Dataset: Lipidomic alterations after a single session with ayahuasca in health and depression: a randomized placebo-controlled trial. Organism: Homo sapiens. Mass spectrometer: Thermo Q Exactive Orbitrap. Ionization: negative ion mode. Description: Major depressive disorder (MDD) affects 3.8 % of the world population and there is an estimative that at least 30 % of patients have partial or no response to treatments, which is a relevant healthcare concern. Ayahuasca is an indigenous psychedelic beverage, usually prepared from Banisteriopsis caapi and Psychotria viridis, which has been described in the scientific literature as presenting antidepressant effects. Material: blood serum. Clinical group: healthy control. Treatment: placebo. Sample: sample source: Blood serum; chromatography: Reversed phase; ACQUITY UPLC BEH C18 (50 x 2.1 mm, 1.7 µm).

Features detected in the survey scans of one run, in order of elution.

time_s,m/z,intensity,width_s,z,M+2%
236,314.873,7.1e4,8,-,-
236,123.056,7.1e4,9,-,-
237,254.907,7.3e4,34,-,-
237,139.023,7.2e4,4,-,-
237,417.322,7.0e4,9,-,-
238,225.113,1.0e5,32,-,-
238,171.020,9.4e4,75,-,-
238,125.900,8.8e4,8,-,-
238,418.913,7.8e4,31,-,-
239,424.856,1.5e5,27,-,-
239,448.846,1.0e5,49,-,-
239,217.086,1.1e5,7,-,-
239,229.045,9.6e4,6,-,-
240,568.948,8.1e4,8,-,-
241,146.960,1.6e5,14,-,-
241,412.874,1.5e5,110,-,-
241,140.973,1.2e5,17,-,-
241,217.017,1.2e5,5,-,-
241,550.840,7.1e4,21,-,-
242,217.014,2.8e5,38,-,-
242,167.071,7.5e4,22,-,-
243,469.885,3.4e5,138,-,-
243,294.942,7.1e4,19,-,-
244,376.944,8.3e4,49,-,-
245,520.242,7.7e4,15,-,-
245,357.975,8.7e4,8,-,-
245,197.020,7.5e4,15,-,-
246,572.805,1.1e5,66,-,-
247,141.011,2.6e5,17,-,-
247,352.857,7.1e4,14,-,-
248,230.934,1.0e5,66,-,-
248,157.050,8.6e4,44,-,-
249,494.828,1.0e5,12,-,-
250,212.928,7.5e4,14,-,-
250,512.838,7.8e4,63,-,-
250,534.820,7.0e4,10,-,-
251,329.160,7.1e4,28,-,-
251,470.828,7.0e4,6,-,-
252,229.108,7.9e4,17,-,-
252,357.192,7.2e4,22,-,-
252,361.187,7.1e4,6,-,-
253,217.017,1.1e5,5,-,-
253,314.873,7.7e4,20,-,-
253,431.228,7.1e4,6,-,-
254,285.207,7.3e4,6,-,-
255,155.108,1.1e5,7,-,-
255,169.123,7.3e4,25,-,-
256,116.921,8.9e4,29,-,-
256,141.011,2.7e5,8,-,-
256,249.150,7.7e4,29,-,-
256,259.155,7.6e4,9,-,-
257,146.960,1.6e5,19,-,-
257,286.951,8.6e4,24,-,-
257,146.919,8.1e4,72,-,-
257,131.061,7.6e4,42,-,-
258,140.972,1.3e5,28,-,-
258,375.166,8.0e4,44,-,-
258,343.176,7.9e4,10,-,-
258,149.061,7.4e4,36,-,-
258,389.182,7.3e4,20,-,-
258,439.237,1.1e5,8,-,-
258,301.165,7.7e4,8,-,-
259,300.081,1.0e5,26,-,-
259,415.234,7.1e4,22,-,-
259,320.996,7.1e4,17,-,-
260,377.236,4.5e5,8,1,-
260,125.900,1.2e5,13,-,-
261,173.045,8.9e4,60,-,-
261,231.087,8.6e4,37,-,-
261,183.005,8.3e4,44,-,-
261,538.348,7.4e4,9,-,-
261,141.011,2.6e5,8,-,-
261,355.011,1.0e5,72,-,-
261,358.951,8.7e4,20,-,-
261,211.931,8.1e4,4,-,-
261,396.876,7.2e4,7,-,-
262,278.001,3.1e5,116,-,-
262,178.095,1.1e5,205,-,-
262,194.906,9.2e4,52,-,-
263,328.959,3.0e5,207,-,-
263,307.993,2.5e5,110,-,-
263,141.063,1.1e5,4,-,-
263,496.313,8.2e4,5,-,-
263,418.913,8.1e4,20,-,-
263,171.066,7.6e4,22,-,-
264,332.884,9.8e4,56,-,-
265,357.192,8.8e4,18,-,-
265,259.119,7.7e4,27,-,-
265,163.040,7.2e4,35,-,-
266,216.989,1.3e5,12,-,-
266,452.072,7.4e4,9,-,-
266,112.002,7.1e4,20,-,-
267,146.960,1.5e5,25,-,-
267,253.144,7.9e4,33,-,-
267,448.846,7.6e4,10,-,-
269,149.009,7.9e4,15,-,-
269,219.999,8.3e4,69,-,-
270,327.180,9.1e4,32,-,-
270,274.962,8.9e4,25,-,-
271,146.960,1.7e5,9,-,-
